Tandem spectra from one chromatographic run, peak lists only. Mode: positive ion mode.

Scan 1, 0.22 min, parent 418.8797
strong (>30%): 381.0238
medium (5-30%): 96.9203 158.9623 216.9229 226.9530 234.8991 269.0482 359.0477 375.0094 382.0344

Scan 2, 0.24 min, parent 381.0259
strong (>30%): 203.0535
medium (5-30%): 80.9474 196.8678 198.8592 199.9922 323.0221 381.0249
weak (<5%): 82.9432 200.8586 254.8166

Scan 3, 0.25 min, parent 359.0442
strong (>30%): 359.0438
medium (5-30%): 269.0478 301.0367
weak (<5%): 138.0500 182.0432 199.9892 204.0221 255.0333 287.0628 315.0567

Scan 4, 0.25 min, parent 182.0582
strong (>30%): 182.0576
medium (5-30%): 123.0463 147.0418 165.0556
weak (<5%): 112.8954 136.0765

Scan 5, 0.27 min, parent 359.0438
strong (>30%): 359.0437
medium (5-30%): 204.0236 269.0515 301.0384 315.0556
weak (<5%): 146.0191 199.9887 255.0364 287.0546 341.0360

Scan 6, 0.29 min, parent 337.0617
strong (>30%): 337.0619
medium (5-30%): 203.0770 204.0246 279.0565
weak (<5%): 132.0043 146.0181 217.0544 233.0500 247.0656 261.0443

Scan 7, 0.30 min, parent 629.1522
strong (>30%): 337.0618
medium (5-30%): 315.0797 338.0655 629.1473
weak (<5%): 204.0243

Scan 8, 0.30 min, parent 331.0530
strong (>30%): 331.0529
medium (5-30%): 96.9228 225.0533 243.0658 269.0450 287.0567
weak (<5%): 211.0677 261.0721 289.0348 303.0536

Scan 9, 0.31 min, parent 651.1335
strong (>30%): 315.0799 359.0445
medium (5-30%): 316.0825 360.0428 651.1378
weak (<5%): 269.0523

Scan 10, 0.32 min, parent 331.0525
strong (>30%): 331.0509
medium (5-30%): 243.0650 261.0758 287.0572 305.0642
weak (<5%): 207.0427 225.0491 269.0439 280.0955 307.0882

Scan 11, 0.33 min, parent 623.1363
strong (>30%): 331.0492 623.1360
medium (5-30%): 287.0566 305.0645 332.0503 337.0642 349.0555 477.9873 540.0054
weak (<5%): 243.0678

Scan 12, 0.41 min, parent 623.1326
strong (>30%): 331.0461 540.0056 623.1351
medium (5-30%): 287.0542 331.9536 332.0526 349.0545 475.9928 477.9911 558.0132

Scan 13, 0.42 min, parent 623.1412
strong (>30%): 331.0466 540.0047 623.1343
medium (5-30%): 269.9377 287.0559 332.0511 349.0551 351.9615 393.9733 558.0139

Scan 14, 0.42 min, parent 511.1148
strong (>30%): 331.0463
medium (5-30%): 161.0610 217.0967 224.0709 287.0507 293.1023 305.0639 332.0442 334.0799 349.0580

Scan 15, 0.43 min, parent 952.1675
strong (>30%): 315.0805 661.0840
medium (5-30%): 247.0970 293.0963 316.0877 331.0465 660.0877 662.0924 663.0944 667.0893

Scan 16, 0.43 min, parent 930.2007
strong (>30%): 293.0988 315.0777
medium (5-30%): 294.0984 294.9249 353.0305 391.9742 638.1024 639.1147 651.1483 673.1191

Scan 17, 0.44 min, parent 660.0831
strong (>30%): 315.0798
medium (5-30%): 316.0931 326.0332 348.9489 369.0001 520.0338
weak (<5%): 317.0824 528.0580 545.1047 566.1436

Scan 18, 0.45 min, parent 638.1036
strong (>30%): 293.0985
medium (5-30%): 160.0607 294.1033 296.1643 307.0183 349.0160
weak (<5%): 106.8767 295.1046 332.0705 459.0613

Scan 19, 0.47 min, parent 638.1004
strong (>30%): 293.0981
medium (5-30%): 160.0584 293.0624 294.0746 315.0817 347.0179 351.0145 546.0243
weak (<5%): 292.7779 293.0406

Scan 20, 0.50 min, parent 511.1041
strong (>30%): 331.0421 349.0530
medium (5-30%): 225.0552 226.0594 243.0650 287.0539 304.9329 350.0549 376.9844 443.9972

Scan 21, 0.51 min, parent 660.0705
strong (>30%): 315.0807
medium (5-30%): 257.0717 316.0840 317.0608 345.1460 368.9875 370.0018 389.2354 406.0320 465.0574

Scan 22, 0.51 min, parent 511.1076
strong (>30%): 287.0548 331.0423 349.0555
medium (5-30%): 201.0150 225.0613 252.7137 269.0400 293.0974 305.0619 332.0499

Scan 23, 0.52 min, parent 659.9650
strong (>30%): 315.0811
medium (5-30%): 132.1006 190.9536 316.0887 317.0842 318.0958 368.9990 398.0572 574.5093
weak (<5%): 390.0139

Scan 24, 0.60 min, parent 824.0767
strong (>30%): 203.0542 315.0823 644.0129
medium (5-30%): 235.1046 494.9513 617.9683 642.0002 642.8926 645.0153 676.0330

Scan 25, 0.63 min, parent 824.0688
strong (>30%): 203.0539 644.0107
medium (5-30%): 315.0812 316.0808 555.9706 643.0276 643.9305 645.0021 698.9242 708.4944

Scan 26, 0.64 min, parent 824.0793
strong (>30%): 203.0522 644.0095
medium (5-30%): 188.1018 209.0887 315.0817 381.0240 490.5219 548.0518 577.9897 645.0064

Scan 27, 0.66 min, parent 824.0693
strong (>30%): 203.0505 644.0151
medium (5-30%): 203.1170 309.1640 509.4642 622.0234 645.0054 768.0391
weak (<5%): 511.9952 548.4799

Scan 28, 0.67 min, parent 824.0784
strong (>30%): 203.0536 644.0127
medium (5-30%): 315.0825 644.9517 645.0135
weak (<5%): 293.0974 704.1881 709.9443 743.4575 772.0049

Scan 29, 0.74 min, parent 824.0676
strong (>30%): 203.0538 644.0084
medium (5-30%): 565.4048 645.0081 821.2902
weak (<5%): 205.0629 325.1578 531.8948 707.4838 747.0114

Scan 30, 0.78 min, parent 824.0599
strong (>30%): 203.0527 644.0126
medium (5-30%): 204.0561 248.0113 460.9709 496.9088 645.0179 665.3618 750.9269 760.8837

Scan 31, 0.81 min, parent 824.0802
strong (>30%): 203.0520 644.0110
medium (5-30%): 84.0071 157.9921 164.9304 205.0586 558.8278 645.0016 664.9550 675.9492

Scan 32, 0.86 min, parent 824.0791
strong (>30%): 203.0528 644.0103
medium (5-30%): 204.0571 424.9555 502.8113 645.0165 694.8481
weak (<5%): 411.9155 547.8360 680.7302

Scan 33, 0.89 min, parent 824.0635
strong (>30%): 203.0516 644.0127
medium (5-30%): 263.0770 502.7622 577.3455 610.0031 643.9367 645.0236 646.0355 663.7836

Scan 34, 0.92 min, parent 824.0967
strong (>30%): 203.0543 644.0134
medium (5-30%): 132.9861 204.0547 205.0491 597.8660 605.0225 645.0048 704.3821 747.0143

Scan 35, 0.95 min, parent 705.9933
strong (>30%): 644.0108
medium (5-30%): 83.0202 221.0630 278.8408 597.0416 606.9299 643.6577 643.9357 645.0101 657.7799

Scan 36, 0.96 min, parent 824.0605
strong (>30%): 203.0539 644.0124
medium (5-30%): 203.0158 222.8929 380.8860 565.0450 645.0328 646.0170 669.9292 680.8719

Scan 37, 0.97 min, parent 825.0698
strong (>30%): 203.0542 644.0112
medium (5-30%): 203.7751 576.9769 644.9481 645.0060 650.8189 698.0497 723.9877 766.0459

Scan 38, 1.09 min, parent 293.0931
strong (>30%): 160.0607
medium (5-30%): 132.0649 133.0722 160.0379 175.0305 234.9099 247.0839 254.9077

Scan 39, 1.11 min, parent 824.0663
strong (>30%): 203.0522 644.0219
medium (5-30%): 461.7400 478.9779 511.8114 617.3882 645.0067 696.7720 736.9244 768.8525

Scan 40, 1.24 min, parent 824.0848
strong (>30%): 203.0546 622.0297 644.0120
medium (5-30%): 188.0672 205.0980 207.1016 226.9641 584.8290 645.0068 766.8394

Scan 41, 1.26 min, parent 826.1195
strong (>30%): 622.0259 644.0104
medium (5-30%): 188.0697 190.0764 203.0561 204.0538 548.7358 621.9161 623.0387 645.0025

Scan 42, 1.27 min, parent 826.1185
strong (>30%): 203.0540 622.0253 644.0092
medium (5-30%): 188.0728 205.0978 477.0052 586.8962 618.4184 623.0398 756.0444

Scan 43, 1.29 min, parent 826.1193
strong (>30%): 188.0689 203.0537 622.0270 644.0132
medium (5-30%): 175.0330 205.0998 575.9894 610.9385 645.0050 700.9003

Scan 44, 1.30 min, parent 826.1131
strong (>30%): 203.0494 622.0264 644.0059
medium (5-30%): 205.0961 206.1039 296.0073 540.0029 623.0367 645.0201 648.8108

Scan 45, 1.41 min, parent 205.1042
strong (>30%): 188.0703
medium (5-30%): 146.0601 159.0906 189.0753
weak (<5%): 170.0616

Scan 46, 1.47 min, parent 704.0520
strong (>30%): 644.0184
medium (5-30%): 221.1860 532.8448 602.0290 645.0179 689.1558
weak (<5%): 502.8203 515.4445 589.3860 629.7523

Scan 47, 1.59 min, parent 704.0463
strong (>30%): 644.0096
medium (5-30%): 418.9969 533.9976 535.8521 552.6888 643.1235 643.2238 643.8930 645.0187 646.0145

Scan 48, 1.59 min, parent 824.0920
strong (>30%): 203.0508 644.0085
medium (5-30%): 187.9372 199.0445 204.0531 205.0525 510.0579 565.8414 645.0213 664.9965

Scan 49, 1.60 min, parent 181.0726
strong (>30%): 181.0736
medium (5-30%): 124.0513 141.9562 148.9776 159.9717 163.0598

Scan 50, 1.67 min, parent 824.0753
strong (>30%): 203.0575 644.0080
medium (5-30%): 204.0632 360.8499 450.8267 634.7325 637.8419 697.8159 705.8708 780.9335

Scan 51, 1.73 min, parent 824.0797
strong (>30%): 203.0557 644.0134
medium (5-30%): 645.0150
weak (<5%): 199.0947 392.7510 487.4623 595.6326 606.8123 646.0227 752.2650

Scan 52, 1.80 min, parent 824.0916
strong (>30%): 203.0506 644.0125
medium (5-30%): 506.7243 592.8840 599.3151 645.0258 668.6081 726.6615 742.8093 794.7654

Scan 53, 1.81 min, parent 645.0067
strong (>30%): 142.9399 645.0059
medium (5-30%): 145.1031 203.0546 306.8442 464.9560 541.0023 581.8773

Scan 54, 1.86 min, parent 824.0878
strong (>30%): 203.0526 644.0137
medium (5-30%): 164.9184 204.0592 571.4003 606.9742 617.8073 642.6471 645.0243 701.3524

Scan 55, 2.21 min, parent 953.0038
strong (>30%): 147.0778 186.0759 204.0847 274.0941 293.0998 699.0269 841.3072 888.4399 911.4190 952.9985

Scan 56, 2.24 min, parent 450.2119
strong (>30%): 450.2155
medium (5-30%): 201.1277 274.1808
weak (<5%): 185.0947 199.1137 202.1267 267.1333 274.0679 286.9875 428.9969

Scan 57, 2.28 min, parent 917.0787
strong (>30%): 126.0534 274.0919 366.1453 792.1963 840.7083 867.3828 867.5538 867.8985 868.0649 868.3973

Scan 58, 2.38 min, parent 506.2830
strong (>30%): 129.1011 459.2417 506.2770
medium (5-30%): 130.0638 175.1176 185.1086 406.9073 417.2391 420.2265 462.7765

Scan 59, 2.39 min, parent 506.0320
strong (>30%): 280.1813 506.0277
medium (5-30%): 129.1009 147.0733 159.0900 273.1273 378.1916 401.2859 420.2072 482.2516

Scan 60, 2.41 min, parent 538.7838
strong (>30%): 538.7901
medium (5-30%): 110.0722 115.0861 294.1429 360.2334 484.0173 526.2704 531.5264 536.1411 536.6272

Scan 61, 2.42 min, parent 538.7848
strong (>30%): 538.7903
medium (5-30%): 180.0699 237.1308 268.9703 321.0390 414.7869 442.1726 519.3171 530.2706 536.6171

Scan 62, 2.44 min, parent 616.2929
strong (>30%): 159.0775 187.0717 432.1709 442.1619 534.7989 540.0088 558.0161 610.2983 610.6292 616.2969

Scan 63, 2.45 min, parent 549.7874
strong (>30%): 110.0707 549.7866
medium (5-30%): 195.0947 243.1737 296.1431 324.1502 435.1834 442.9016 533.9124 544.2358

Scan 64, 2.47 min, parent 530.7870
strong (>30%): 530.7845
medium (5-30%): 274.1812 452.7508 489.2362 522.2786 522.3182
weak (<5%): 175.0713 327.1013 477.0109 513.8384

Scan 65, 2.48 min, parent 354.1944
strong (>30%): 120.0806 321.6707 322.1908
medium (5-30%): 130.0981 162.1148 175.1186 190.0966 210.1229 293.0109 348.2042

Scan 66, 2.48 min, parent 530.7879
strong (>30%): 530.7919
medium (5-30%): 112.0871 175.1183 296.2029 320.9335 333.0707 337.1084 370.9339 453.2469 527.5524

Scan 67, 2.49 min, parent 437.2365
strong (>30%): 437.2355
medium (5-30%): 170.0610 175.1092 321.0075 329.0638 373.4393 376.9737 383.4236 394.2430 398.2144

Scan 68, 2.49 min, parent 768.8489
strong (>30%): 768.8511
medium (5-30%): 159.0746 187.0686 274.1003 445.2469 574.2948 645.3260 758.4121 759.8497 766.0480

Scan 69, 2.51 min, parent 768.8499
strong (>30%): 768.8518
medium (5-30%): 445.2522 574.2950 645.3317 646.3411 758.4177
weak (<5%): 274.1065 575.2990 675.8147 760.3401

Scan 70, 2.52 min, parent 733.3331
strong (>30%): 136.0759 182.0809 645.3249 733.3293
medium (5-30%): 193.0995 202.0860 239.1026 268.1305 353.1475 440.1766

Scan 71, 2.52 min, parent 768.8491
strong (>30%): 645.3240 768.8560
medium (5-30%): 274.1014 331.1158 445.2479 460.1693 574.2917 632.2194 666.7983 758.4178

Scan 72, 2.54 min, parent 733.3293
strong (>30%): 182.0798 239.1023 645.3361 733.3265
medium (5-30%): 214.1189 296.1238 440.1772 445.2539 574.2901 731.3688

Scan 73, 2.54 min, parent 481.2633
strong (>30%): 481.2611
medium (5-30%): 86.0994 132.0642 173.0908 232.9823 281.1364 335.0823 349.1846 380.2027 462.9143

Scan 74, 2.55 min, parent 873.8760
strong (>30%): 873.8773
medium (5-30%): 186.1222 369.1988 527.2661 567.2544 674.3480 677.2521 821.4103
weak (<5%): 83.0255 602.9872

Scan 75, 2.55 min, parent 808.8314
strong (>30%): 445.2421 461.7372 574.2929 645.3329 729.1691 759.8450 808.8280
medium (5-30%): 175.1171 314.1815 768.5817

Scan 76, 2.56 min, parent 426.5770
strong (>30%): 93.0479 120.0799 203.1035 226.1562 227.1133 232.9993 285.1271 346.1295 348.0319 414.1970

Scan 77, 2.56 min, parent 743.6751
strong (>30%): 743.6693
medium (5-30%): 182.0824 183.1466 214.1304 274.0946 292.0973 329.1464 594.2123 681.8590 738.0252

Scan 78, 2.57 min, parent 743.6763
strong (>30%): 743.6707
medium (5-30%): 195.0841 229.0972 232.9838 240.1331 497.1980 655.2930 680.3439 680.8529 738.6600

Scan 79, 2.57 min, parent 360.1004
strong (>30%): 149.0703 360.1026
medium (5-30%): 161.0691 180.0126 180.0645 212.0320 235.1057 248.1424 326.1139 327.1242

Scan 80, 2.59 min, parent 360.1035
strong (>30%): 152.0686 196.0429 214.0521
medium (5-30%): 136.0737 149.0769 150.0596 167.0968 184.0967 201.1240 358.0873

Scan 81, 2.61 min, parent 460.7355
strong (>30%): 263.1393
medium (5-30%): 120.0800 264.1367 321.1903 329.6653 350.1639 355.1924 378.1956 378.6943 460.7347

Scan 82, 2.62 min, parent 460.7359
strong (>30%): 263.1374
medium (5-30%): 264.1406 329.6751 350.1706 378.1959 378.6958 387.2118 451.7370 452.7387 460.7339

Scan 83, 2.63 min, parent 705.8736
strong (>30%): 644.0114
medium (5-30%): 126.0562 245.7695 356.2086 384.7164 496.5909 567.9958 607.6567 642.2888 703.6940

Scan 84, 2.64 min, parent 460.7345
strong (>30%): 263.1400
medium (5-30%): 120.0791 164.9581 264.1478 307.1628 342.9704 350.1640 368.2521 387.1975 436.4638

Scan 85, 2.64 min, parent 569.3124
strong (>30%): 569.3140
medium (5-30%): 167.0805 173.1242 206.9127 217.0031 311.8290 316.9382 521.1968 540.2704 552.0657

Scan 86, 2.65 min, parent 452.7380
strong (>30%): 263.1393
medium (5-30%): 254.1575 264.1406 296.1277 299.1581 312.6634 350.1697 361.6900 408.2438 452.7442

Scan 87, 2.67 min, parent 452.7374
strong (>30%): 263.1392
medium (5-30%): 264.1408 321.6696 350.1727 356.1996 361.1928 361.6950 370.1996 370.7023 452.7385

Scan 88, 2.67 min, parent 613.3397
strong (>30%): 613.3422
medium (5-30%): 186.1240 219.1247 275.1279 280.1406 311.1517 421.2035 525.7742 577.2764
weak (<5%): 288.1250

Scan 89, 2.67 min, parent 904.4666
strong (>30%): 904.4730
medium (5-30%): 375.1641 504.2567 651.3110 840.3659 858.1830 868.4143 869.7952 878.7539 900.5692

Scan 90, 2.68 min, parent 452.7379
strong (>30%): 263.1397
medium (5-30%): 120.0801 264.1442 312.6646 321.6722 350.1699 370.1968 443.7347 452.7396
weak (<5%): 254.1593

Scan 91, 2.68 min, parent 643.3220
strong (>30%): 173.1298 211.1230 272.1653 322.2041 373.2038 634.3526 637.6520 643.3231
medium (5-30%): 201.1188 339.1730

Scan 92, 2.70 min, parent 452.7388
strong (>30%): 263.1394
medium (5-30%): 120.0776 264.1404 312.6679 321.6705 361.1893 361.6856 370.1966 443.7343 452.7360

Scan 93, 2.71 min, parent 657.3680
strong (>30%): 657.3616
medium (5-30%): 261.9750 300.1712 343.1941 419.7360 554.0856 577.3558 577.7848 643.4994 648.8544

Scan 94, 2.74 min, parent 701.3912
strong (>30%): 644.0132 701.4001
medium (5-30%): 411.0714 422.1577 437.2184 524.8922 564.0226 566.9115 568.3276 570.0999

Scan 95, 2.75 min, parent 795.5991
strong (>30%): 263.1408 791.5964 791.8015 791.9985 792.1909 792.4012 792.6028
medium (5-30%): 577.2715 792.0679 795.5958

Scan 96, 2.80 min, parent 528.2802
strong (>30%): 86.0951 132.1031
medium (5-30%): 291.1389 409.4773 468.1385 480.1999 492.0783 500.1400 519.7700 526.1937

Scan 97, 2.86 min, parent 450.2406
strong (>30%): 450.2437
medium (5-30%): 166.0935 203.0675 210.8618 264.9898 271.9940 272.1651 276.1512 326.8802 386.2864

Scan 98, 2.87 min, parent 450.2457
strong (>30%): 450.2416
medium (5-30%): 133.0825 208.9572 273.0857 292.9323 295.9764 339.2574 348.2450 369.0431 425.9208

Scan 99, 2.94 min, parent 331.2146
strong (>30%): 331.2099
medium (5-30%): 121.0119 182.0670 183.0602 191.0794 261.0856 267.1395 280.1208 315.1577 329.1012

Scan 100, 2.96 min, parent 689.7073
strong (>30%): 173.1276
medium (5-30%): 86.0977 174.1327 201.1253 215.1287 227.0986 656.6426 656.8497 685.2748 686.0977

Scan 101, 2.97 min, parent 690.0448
strong (>30%): 173.1277 201.1245
medium (5-30%): 247.1445 505.9701 629.3651 643.3624 656.5300 666.5529 686.1833 690.0411

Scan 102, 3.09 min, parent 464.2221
strong (>30%): 464.2193
medium (5-30%): 271.1088 288.1548 297.1216 298.1277 447.2330
weak (<5%): 257.1328 380.9008 390.1859 446.2148

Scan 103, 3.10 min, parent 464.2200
strong (>30%): 464.2154
medium (5-30%): 203.0708 288.1589 289.1600 297.1177 298.1282 447.2443
weak (<5%): 109.1052 182.0790 288.1040

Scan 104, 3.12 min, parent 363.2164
strong (>30%): 363.2146
medium (5-30%): 121.0630 186.1371 187.1107 268.1783 269.1910 281.1894 291.1672 309.1805 361.2361

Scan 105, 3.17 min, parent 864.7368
strong (>30%): 84.0457 129.1007 130.0640 136.0745 159.0912 171.0800 794.4585 858.6856
medium (5-30%): 127.0856 858.4661

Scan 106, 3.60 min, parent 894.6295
strong (>30%): 86.0944 126.0559 129.1025 138.0533 168.0660 186.0755 204.0856 274.0928 366.1370 882.0131

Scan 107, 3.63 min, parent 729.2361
strong (>30%): 499.1430 517.1533 518.1577
medium (5-30%): 500.1467 501.1529 519.1626
weak (<5%): 223.0452 269.0476 287.0621 323.0827

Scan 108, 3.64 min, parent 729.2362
strong (>30%): 499.1435 517.1537 518.1563
medium (5-30%): 519.1573
weak (<5%): 269.0519 287.0549 305.0672 323.0769 500.1458 501.1626

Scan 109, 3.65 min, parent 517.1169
strong (>30%): 185.0973 186.1013 261.0406 306.0393 320.0240 322.0120 473.1247 474.1267 475.1269 515.1097

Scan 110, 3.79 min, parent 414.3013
strong (>30%): 414.3024
medium (5-30%): 158.0859 212.1486 243.1792 243.2102 265.2001 322.2585 337.7856 339.2680 340.2522

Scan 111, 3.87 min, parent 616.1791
strong (>30%): 616.1757
medium (5-30%): 227.9336 498.1471 499.1672 540.0103 557.1616 558.1633 614.1829
weak (<5%): 227.9919 288.9255

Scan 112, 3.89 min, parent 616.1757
strong (>30%): 616.1774
medium (5-30%): 498.1496 557.1624 558.1633 614.1806
weak (<5%): 499.1496 539.9988 555.1701 559.1641 598.1605

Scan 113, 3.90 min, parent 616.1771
strong (>30%): 616.1771
medium (5-30%): 498.1459 557.1609 558.1628 614.1805
weak (<5%): 499.1521 555.1719 556.1715 559.1643

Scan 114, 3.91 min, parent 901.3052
strong (>30%): 616.1775 617.1783
medium (5-30%): 557.1605 614.1808 618.1864
weak (<5%): 615.1752

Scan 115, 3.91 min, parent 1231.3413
strong (>30%): 615.1702 616.1752 1231.3524
medium (5-30%): 136.0768 613.1763 1150.7192 1186.2825 1222.9950 1224.0684 1229.3464

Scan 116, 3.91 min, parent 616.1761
strong (>30%): 616.1765
medium (5-30%): 557.1622 558.1675 614.1825
weak (<5%): 497.1429 498.1495 499.1492 555.1699 559.1702

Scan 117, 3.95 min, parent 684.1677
strong (>30%): 656.1743 657.1754
medium (5-30%): 120.0912 310.1953 396.6861 521.1497 549.8942 594.1555 626.1561 656.0898

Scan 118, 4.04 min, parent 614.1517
strong (>30%): 498.1444 557.1629 558.1631
medium (5-30%): 473.2570 499.1523 527.1476 555.1650 572.1462 573.1520 612.1661

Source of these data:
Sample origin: Homo sapiens
Acquired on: maXis
Preparation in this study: Blood plasma untargeted LC-MS/MS on a maXis qTOF, positive mode.
Treatment: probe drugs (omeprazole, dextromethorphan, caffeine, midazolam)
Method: LC-MS/MS positive mode maXis
Time: 300 min after dosing
Material: blood plasma
Clinical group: before antibiotics
Project: INN - Drug Metabolism Blood
